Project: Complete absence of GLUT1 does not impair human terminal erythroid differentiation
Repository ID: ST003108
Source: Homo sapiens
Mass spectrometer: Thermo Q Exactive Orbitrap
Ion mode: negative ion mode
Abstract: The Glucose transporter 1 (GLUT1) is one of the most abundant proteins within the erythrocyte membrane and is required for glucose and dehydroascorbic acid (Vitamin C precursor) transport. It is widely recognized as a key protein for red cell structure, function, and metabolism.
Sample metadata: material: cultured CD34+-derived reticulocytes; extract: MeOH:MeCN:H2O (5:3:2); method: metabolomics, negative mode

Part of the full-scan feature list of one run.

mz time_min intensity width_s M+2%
228.2045 1.18 1.7e3 5 -
125.0594 1.18 1.5e3 6 -
91.0205 1.19 1.1e4 15 -
256.9590 1.19 4.9e3 20 -
232.0588 1.19 1.9e3 6 -
304.9397 1.19 1.8e3 11 -
172.0223 1.19 1.7e3 10 -
142.9480 1.19 1.4e3 6 -
164.0706 1.20 1.4e4 13 -
156.9538 1.20 2.7e3 9 -
196.8683 1.20 2.4e3 38 -
145.0314 1.20 1.7e3 4 -
194.9050 1.21 3.4e4 29 -
116.9710 1.21 2.9e4 8 -
114.9326 1.21 1.4e4 23 -
162.8924 1.21 1.3e4 53 -
176.9829 1.21 7.7e3 42 -
118.9254 1.21 6.2e3 32 -
146.9956 1.21 3.9e3 11 -
74.9919 1.21 3.3e3 4 -
156.0655 1.21 2.4e3 33 -
242.8725 1.21 2.1e3 7 -
211.0395 1.21 2.0e3 41 -
192.9107 1.21 2.0e3 4 -
239.8710 1.21 1.9e3 4 -
236.8871 1.21 1.8e3 14 -
310.9672 1.21 1.8e3 4 -
445.0847 1.21 1.8e3 4 -
246.9036 1.21 1.5e3 4 -
304.8617 1.21 1.3e3 4 -
186.9528 1.21 1.3e3 6 -
160.8916 1.22 9.7e3 43 -
159.8928 1.22 9.4e3 39 -
156.8937 1.22 9.1e3 50 -
132.9805 1.22 8.8e3 11 -
99.9242 1.22 5.9e3 21 -
164.8944 1.22 5.4e3 51 -
182.9878 1.22 2.5e3 25 -
261.0254 1.22 2.3e3 20 -
278.1841 1.22 2.1e3 25 -
